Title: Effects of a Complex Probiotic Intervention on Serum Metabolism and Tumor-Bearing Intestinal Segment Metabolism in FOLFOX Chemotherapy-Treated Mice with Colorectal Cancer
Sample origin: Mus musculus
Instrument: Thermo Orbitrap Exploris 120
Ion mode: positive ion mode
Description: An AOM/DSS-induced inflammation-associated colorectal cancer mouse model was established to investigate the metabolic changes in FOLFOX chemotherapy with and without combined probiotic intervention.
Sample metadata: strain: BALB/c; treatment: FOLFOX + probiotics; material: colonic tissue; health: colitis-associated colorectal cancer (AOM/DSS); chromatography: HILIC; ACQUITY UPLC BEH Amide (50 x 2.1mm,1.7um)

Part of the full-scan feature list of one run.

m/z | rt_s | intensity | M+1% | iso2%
261.039 | 163 | 2.7e5 | - | -
144.102 | 163 | 2.6e5 | - | -
182.066 | 163 | 2.4e5 | - | -
290.150 | 163 | 2.4e5 | - | -
272.982 | 163 | 2.4e5 | - | -
213.064 | 163 | 2.2e5 | - | -
314.009 | 163 | 2.2e5 | - | -
159.065 | 164 | 2.1e6 | - | -
254.031 | 164 | 1.2e6 | 14 | 18
256.095 | 164 | 1.2e6 | - | -
85.030 | 164 | 1.1e6 | - | -
85.028 | 164 | 1.1e6 | - | -
112.087 | 164 | 1.0e6 | - | -
300.129 | 164 | 8.9e5 | - | -
316.106 | 164 | 3.6e5 | - | -
222.055 | 164 | 2.7e5 | - | -
151.058 | 164 | 2.4e5 | - | -
142.035 | 165 | 2.7e6 | 9 | 13
158.012 | 165 | 1.4e6 | - | -
282.142 | 165 | 1.0e6 | - | -
269.113 | 165 | 7.6e5 | - | -
175.108 | 165 | 7.6e5 | - | -
263.061 | 165 | 6.0e5 | - | -
298.117 | 165 | 5.9e5 | - | -
104.992 | 165 | 3.8e5 | - | -
286.107 | 165 | 3.1e5 | - | -
307.062 | 165 | 2.8e5 | - | -
265.077 | 165 | 2.8e5 | - | -
247.004 | 165 | 2.5e5 | - | -
266.054 | 165 | 2.2e5 | - | -
161.071 | 165 | 2.7e6 | - | -
166.051 | 165 | 1.8e6 | - | -
189.123 | 165 | 1.5e6 | - | -
247.177 | 165 | 6.5e5 | - | -
263.074 | 165 | 5.6e5 | - | -
200.996 | 165 | 4.8e5 | - | -
279.038 | 165 | 3.5e5 | - | -
245.150 | 165 | 3.0e5 | - | -
297.991 | 165 | 2.5e5 | - | -
265.052 | 165 | 2.3e5 | - | -
185.021 | 165 | 2.2e5 | - | -
97.991 | 165 | 2.2e5 | - | -
190.097 | 166 | 3.1e6 | 10 | -
124.024 | 166 | 2.3e6 | 12 | -
86.096 | 166 | 2.2e6 | - | -
127.098 | 166 | 1.8e6 | - | -
202.119 | 166 | 1.7e6 | 9 | -
89.035 | 166 | 1.3e6 | - | -
199.001 | 166 | 1.3e6 | - | -
200.023 | 166 | 9.8e5 | - | -
184.045 | 166 | 9.0e5 | 19 | 16
136.062 | 166 | 7.0e5 | - | -
199.999 | 166 | 6.7e5 | - | -
98.975 | 166 | 5.4e5 | - | -
145.108 | 166 | 5.1e5 | - | -
125.107 | 166 | 4.3e5 | - | -
89.071 | 166 | 4.1e5 | - | -
103.123 | 166 | 3.5e5 | - | -
228.098 | 166 | 2.7e5 | - | -
154.134 | 166 | 2.2e5 | - | -
168.090 | 167 | 2.1e6 | - | -
99.092 | 167 | 1.8e6 | - | -
189.018 | 167 | 1.5e6 | - | -
230.044 | 167 | 1.5e6 | - | -
303.145 | 167 | 1.2e6 | 20 | -
205.118 | 167 | 1.1e6 | - | -
145.133 | 167 | 9.9e5 | - | -
89.107 | 167 | 9.8e5 | - | -
142.134 | 167 | 8.7e5 | - | -
525.102 | 167 | 6.2e5 | - | -
147.113 | 167 | 5.0e5 | - | -
111.055 | 167 | 4.8e5 | - | -
405.159 | 167 | 4.4e5 | - | -
207.028 | 167 | 4.2e5 | - | -
90.091 | 167 | 2.9e5 | - | -
191.015 | 167 | 2.4e5 | - | -
330.060 | 167 | 2.4e5 | - | -
232.041 | 167 | 2.4e5 | - | -
275.073 | 167 | 2.3e5 | - | -
223.006 | 167 | 2.2e5 | - | -
171.076 | 167 | 1.3e6 | - | -
574.558 | 167 | 9.3e5 | - | -
134.117 | 167 | 6.1e5 | - | -
286.176 | 167 | 4.1e5 | - | -
342.156 | 167 | 3.5e5 | - | -
479.384 | 167 | 2.8e5 | - | -
389.251 | 167 | 2.6e5 | - | -
246.133 | 168 | 2.8e6 | - | -
699.574 | 168 | 7.5e5 | 54 | -
237.098 | 168 | 6.1e5 | - | -
893.636 | 168 | 6.0e5 | 71 | -
813.602 | 168 | 5.9e5 | 54 | -
582.546 | 168 | 5.7e5 | 37 | -
637.066 | 168 | 5.3e5 | - | -
1143.666 | 168 | 4.8e5 | 205 | -
1018.651 | 168 | 4.6e5 | 75 | -
824.589 | 168 | 3.9e5 | 50 | -
638.065 | 168 | 3.8e5 | 43 | -
576.058 | 168 | 2.8e5 | - | -
184.073 | 168 | 2.4e5 | - | -
768.122 | 169 | 2.9e6 | 53 | 21
893.136 | 169 | 2.5e6 | 55 | 29
697.101 | 169 | 2.3e6 | 45 | -
830.629 | 169 | 1.9e6 | 51 | -
228.109 | 169 | 1.8e6 | - | -
148.004 | 169 | 1.7e6 | - | -
1143.166 | 169 | 1.6e6 | 61 | 55
108.011 | 169 | 1.6e6 | - | -
127.021 | 169 | 1.6e6 | - | -
822.115 | 169 | 1.5e6 | 74 | 29
698.099 | 169 | 1.5e6 | 34 | -
884.622 | 169 | 1.3e6 | - | -
955.643 | 169 | 1.2e6 | 91 | 34
885.622 | 169 | 1.2e6 | 36 | -
768.623 | 169 | 8.6e5 | 49 | -
1080.658 | 169 | 8.3e5 | 88 | -
947.130 | 169 | 8.0e5 | - | -
127.019 | 169 | 7.9e5 | - | -
163.978 | 169 | 7.9e5 | - | -
643.107 | 169 | 7.7e5 | - | -
393.077 | 169 | 7.6e5 | - | -
956.144 | 169 | 7.0e5 | 161 | -
688.587 | 169 | 6.7e5 | - | -
630.073 | 169 | 6.7e5 | - | -
885.124 | 169 | 6.5e5 | 90 | -
1009.637 | 169 | 6.4e5 | 75 | -
700.573 | 169 | 6.4e5 | - | -
822.616 | 169 | 6.1e5 | 76 | -
705.615 | 169 | 6.0e5 | - | -
542.289 | 169 | 5.4e5 | - | -
707.562 | 169 | 5.3e5 | 60 | -
689.586 | 169 | 5.0e5 | - | -
505.057 | 169 | 4.6e5 | - | -
947.631 | 169 | 4.3e5 | 183 | -
645.054 | 169 | 3.9e5 | 41 | -
698.601 | 169 | 3.9e5 | 128 | -
762.080 | 169 | 3.8e5 | 75 | -
83.455 | 169 | 3.5e5 | - | -
646.053 | 169 | 3.2e5 | - | -
759.609 | 169 | 2.8e5 | - | -
1012.111 | 169 | 2.3e5 | - | -
701.073 | 169 | 2.2e5 | - | -
243.134 | 169 | 5.0e5 | - | -
190.082 | 169 | 4.4e5 | - | -
156.077 | 169 | 3.5e5 | - | -
825.587 | 169 | 3.3e5 | 54 | -
887.094 | 169 | 3.2e5 | - | -
300.191 | 169 | 3.2e5 | - | -
148.060 | 169 | 3.1e5 | - | -
888.094 | 169 | 3.0e5 | - | -
521.037 | 169 | 2.8e5 | - | -
949.603 | 169 | 2.4e5 | - | -
168.044 | 170 | 2.0e6 | - | -
274.165 | 170 | 1.6e6 | - | -
207.080 | 170 | 9.4e5 | - | -
270.010 | 170 | 8.1e5 | - | -
575.556 | 170 | 6.5e5 | 27 | -
396.023 | 170 | 6.1e5 | 21 | -
457.532 | 170 | 5.7e5 | 40 | -
520.039 | 170 | 4.9e5 | 33 | -
117.102 | 170 | 3.8e5 | - | -
332.517 | 170 | 3.7e5 | - | -
151.625 | 170 | 3.6e5 | - | -
474.252 | 170 | 3.3e5 | - | -
1023.101 | 170 | 3.2e5 | - | -
832.576 | 170 | 2.9e5 | 61 | -
583.545 | 170 | 2.8e5 | - | -
637.566 | 170 | 2.6e5 | 63 | -
626.313 | 170 | 2.4e5 | - | -
152.070 | 170 | 2.3e5 | - | -
127.123 | 171 | 2.4e6 | 8 | -
395.024 | 171 | 1.6e6 | 26 | -
388.034 | 171 | 1.5e6 | 26 | -
398.203 | 171 | 1.2e6 | - | -
84.081 | 171 | 1.1e6 | - | -
304.198 | 171 | 5.2e5 | - | -
101.071 | 171 | 3.8e5 | - | -
575.058 | 171 | 3.5e5 | - | -
898.083 | 171 | 3.4e5 | - | -
291.016 | 171 | 2.6e5 | - | -
513.049 | 171 | 2.4e5 | - | -
413.997 | 171 | 1.9e6 | 9 | -
523.047 | 171 | 1.4e6 | 7 | 19
276.101 | 171 | 1.4e6 | - | -
314.032 | 171 | 1.3e6 | 17 | -
648.055 | 171 | 1.2e6 | 39 | -
246.022 | 171 | 1.1e6 | - | -
273.006 | 171 | 6.3e5 | - | -
513.299 | 171 | 6.2e5 | - | -
148.097 | 171 | 5.7e5 | - | -
868.174 | 171 | 5.2e5 | - | -
774.076 | 171 | 4.6e5 | - | -
710.564 | 171 | 3.2e5 | 73 | -
585.550 | 171 | 3.1e5 | - | -
314.137 | 171 | 2.9e5 | - | -
656.044 | 171 | 2.9e5 | - | -
718.551 | 171 | 2.8e5 | - | -
593.535 | 171 | 2.6e5 | - | -
719.550 | 171 | 2.6e5 | - | -
145.097 | 171 | 2.2e5 | - | -
586.548 | 171 | 2.2e5 | - | -
243.101 | 172 | 3.2e6 | - | -
398.020 | 172 | 2.0e6 | 22 | 27
204.995 | 172 | 1.6e6 | - | -
398.033 | 172 | 1.3e6 | - | -
618.145 | 172 | 1.3e6 | 20 | 20
330.010 | 172 | 1.2e6 | - | -
743.159 | 172 | 8.9e5 | - | -
539.021 | 172 | 7.8e5 | - | -
325.162 | 172 | 6.0e5 | - | -
331.234 | 172 | 4.0e5 | - | -
90.055 | 172 | 3.6e5 | - | -
143.118 | 172 | 3.2e5 | - | -
745.156 | 172 | 3.0e5 | - | -
153.088 | 172 | 3.0e5 | - | -
640.114 | 172 | 2.3e5 | - | -
175.119 | 173 | 3.3e6 | - | -
219.097 | 173 | 1.5e6 | - | -
265.070 | 173 | 1.2e6 | 18 | 19
241.079 | 173 | 9.6e5 | - | -
288.983 | 173 | 7.2e5 | - | -
200.077 | 173 | 5.4e5 | - | -
390.085 | 173 | 4.4e5 | - | -
241.103 | 173 | 4.0e5 | - | -
234.027 | 173 | 2.5e5 | - | -
264.101 | 173 | 6.2e5 | - | -
233.113 | 173 | 5.3e5 | - | -
420.000 | 173 | 3.1e5 | - | -
435.976 | 173 | 2.6e5 | - | -
222.059 | 173 | 2.4e5 | - | -
294.988 | 173 | 2.4e5 | - | -
114.066 | 174 | 1.4e6 | - | -
278.117 | 174 | 1.3e6 | - | -
242.150 | 174 | 9.9e5 | - | -
184.045 | 174 | 7.8e5 | - | -
557.125 | 174 | 6.5e5 | - | -
569.289 | 174 | 4.9e5 | - | -
371.265 | 174 | 4.7e5 | - | -
310.965 | 174 | 3.6e5 | - | -
420.018 | 174 | 2.6e5 | - | -
129.102 | 174 | 2.3e5 | - | -
188.175 | 175 | 3.1e6 | 10 | -
165.054 | 175 | 3.0e6 | 10 | -
146.165 | 175 | 2.7e6 | 8 | -
274.187 | 175 | 2.6e6 | 11 | -
106.086 | 175 | 2.1e6 | - | -
83.060 | 175 | 1.8e6 | - | -
136.076 | 175 | 1.7e6 | 13 | 100
119.118 | 175 | 1.7e6 | 8 | -
74.096 | 175 | 1.4e6 | - | -
129.113 | 175 | 1.1e6 | - | -
329.065 | 175 | 1.1e6 | - | -
147.044 | 175 | 1.0e6 | - | -
232.154 | 175 | 9.6e5 | - | -
310.140 | 175 | 9.5e5 | - | -
162.112 | 175 | 8.8e5 | - | -
316.186 | 175 | 6.4e5 | - | -
307.095 | 175 | 6.3e5 | - | -
345.043 | 175 | 6.0e5 | - | -
97.076 | 175 | 5.5e5 | - | -
123.044 | 175 | 5.2e5 | - | -
212.103 | 175 | 5.1e5 | - | -
454.080 | 175 | 4.9e5 | - | -
156.149 | 175 | 4.8e5 | - | -
223.031 | 175 | 4.4e5 | - | -
121.099 | 175 | 4.4e5 | - | -
160.097 | 175 | 4.2e5 | - | -
104.104 | 175 | 4.2e5 | - | -
131.094 | 175 | 3.0e5 | - | -
101.107 | 175 | 2.9e5 | - | -
164.109 | 175 | 2.8e5 | - | -
98.071 | 175 | 2.8e5 | - | -
425.251 | 175 | 2.7e5 | - | -
124.024 | 175 | 2.2e6 | 13 | -
169.986 | 175 | 1.1e6 | - | -
188.128 | 175 | 9.6e5 | - | -
171.149 | 175 | 9.3e5 | - | -
264.071 | 175 | 8.3e5 | - | -
200.023 | 175 | 8.1e5 | - | -
433.247 | 175 | 6.5e5 | - | -
85.076 | 175 | 5.5e5 | - | -
98.975 | 175 | 4.6e5 | - | -
216.207 | 175 | 4.4e5 | - | -
192.123 | 175 | 4.2e5 | - | -
299.118 | 175 | 4.2e5 | - | -
215.139 | 175 | 4.0e5 | - | -
274.274 | 175 | 3.9e5 | - | -
225.207 | 175 | 3.1e5 | - | -
168.025 | 175 | 2.5e5 | - | -
309.138 | 176 | 2.0e6 | - | -
142.035 | 176 | 1.5e6 | - | -
318.191 | 176 | 1.3e6 | - | -
188.074 | 176 | 8.4e5 | - | -
161.128 | 176 | 6.4e5 | - | -
185.960 | 176 | 5.7e5 | - | -
184.003 | 176 | 4.1e5 | - | -
176.122 | 176 | 2.3e5 | - | -
158.012 | 177 | 8.6e5 | - | -
274.049 | 177 | 6.1e5 | - | -
313.057 | 177 | 4.5e5 | - | -
198.061 | 177 | 3.0e6 | - | -
239.087 | 177 | 1.9e6 | - | -
246.145 | 177 | 1.3e6 | - | -
117.068 | 177 | 1.0e6 | - | -
378.118 | 177 | 1.0e6 | - | -
167.031 | 177 | 6.5e5 | - | -
286.114 | 177 | 6.0e5 | - | -
145.049 | 178 | 2.6e6 | - | -
305.207 | 178 | 2.0e6 | - | -
323.217 | 178 | 1.8e6 | - | -
85.028 | 178 | 1.7e6 | - | -
144.102 | 178 | 1.1e6 | - | -
255.065 | 178 | 1.1e6 | - | -
307.223 | 178 | 8.7e5 | - | -
100.113 | 178 | 7.9e5 | - | -
329.032 | 178 | 6.6e5 | - | -
200.059 | 178 | 5.7e5 | - | -
85.027 | 178 | 4.8e5 | - | -
183.062 | 178 | 4.6e5 | - | -
100.111 | 178 | 4.3e5 | - | -
450.101 | 178 | 3.7e5 | - | -
157.097 | 178 | 2.9e5 | - | -
323.039 | 179 | 1.8e6 | - | -
237.181 | 179 | 3.3e5 | - | -
160.901 | 179 | 2.5e6 | - | -
201.934 | 179 | 8.6e5 | - | -
183.005 | 180 | 3.1e6 | - | -
294.929 | 180 | 1.9e6 | - | -
232.842 | 180 | 1.9e6 | - | -
316.785 | 180 | 1.6e6 | - | -
203.175 | 180 | 1.1e6 | - | -
156.042 | 180 | 1.1e6 | - | -
279.110 | 180 | 8.5e5 | - | -
189.967 | 180 | 4.3e5 | - | -
387.936 | 181 | 3.1e6 | - | -
376.929 | 181 | 2.7e6 | 19 | 35
438.033 | 181 | 2.2e6 | - | -
289.959 | 181 | 2.2e6 | - | -
218.943 | 181 | 2.1e6 | - | -
536.009 | 181 | 1.6e6 | - | -
485.913 | 181 | 1.4e6 | - | -
140.047 | 181 | 1.4e6 | - | -
392.906 | 181 | 1.3e6 | - | -
342.054 | 181 | 1.1e6 | - | -
474.906 | 181 | 1.0e6 | 21 | 40
176.885 | 181 | 9.3e5 | - | -
389.934 | 181 | 9.1e5 | - | -
139.914 | 181 | 8.8e5 | - | -
193.998 | 181 | 8.5e5 | - | -
356.855 | 181 | 4.2e5 | - | -
193.961 | 181 | 4.1e5 | - | -
208.013 | 181 | 3.7e5 | - | -
473.784 | 181 | 3.2e5 | - | -
394.904 | 181 | 3.0e5 | - | -
257.992 | 181 | 2.4e5 | - | -
316.920 | 181 | 2.9e6 | 8 | 25
512.874 | 181 | 1.4e6 | - | -
583.891 | 181 | 1.1e6 | - | -
624.750 | 181 | 1.0e6 | - | -
166.951 | 181 | 9.1e5 | - | -
122.924 | 181 | 8.6e5 | - | -
681.867 | 181 | 6.6e5 | - | -
706.695 | 181 | 6.3e5 | - | -
490.883 | 181 | 5.9e5 | - | -
572.883 | 181 | 5.8e5 | 34 | 60
534.805 | 181 | 5.7e5 | - | -
335.868 | 181 | 4.8e5 | - | -
433.845 | 181 | 4.3e5 | - | -
454.832 | 181 | 4.3e5 | - | -
588.860 | 181 | 4.0e5 | - | -
334.918 | 181 | 4.0e5 | - | -
788.676 | 181 | 4.0e5 | - | -
614.812 | 181 | 3.7e5 | - | -
552.809 | 181 | 3.6e5 | - | -
389.951 | 181 | 3.2e5 | - | -
712.790 | 181 | 3.2e5 | - | -
79.990 | 181 | 2.4e5 | - | -
962.683 | 182 | 3.3e6 | 36 | -
238.913 | 182 | 3.2e6 | - | -
960.691 | 182 | 2.8e6 | 39 | -
920.755 | 182 | 2.8e6 | 27 | 82
318.878 | 182 | 2.1e6 | - | -
728.797 | 182 | 2.0e6 | - | -
414.897 | 182 | 1.9e6 | - | -
964.666 | 182 | 1.7e6 | 25 | -
1060.658 | 182 | 1.6e6 | - | -
388.860 | 182 | 1.5e6 | - | -
768.704 | 182 | 1.5e6 | 34 | -
814.722 | 182 | 1.5e6 | - | -
865.702 | 182 | 1.4e6 | - | -
826.779 | 182 | 1.4e6 | - | -
815.719 | 182 | 1.4e6 | - | -
140.936 | 182 | 1.3e6 | - | -
334.873 | 182 | 1.2e6 | - | -
785.701 | 182 | 1.1e6 | - | -
716.745 | 182 | 1.1e6 | - | -
376.826 | 182 | 1.1e6 | - | -
715.749 | 182 | 1.1e6 | - | -
717.742 | 182 | 1.1e6 | - | -
474.803 | 182 | 1.1e6 | - | -
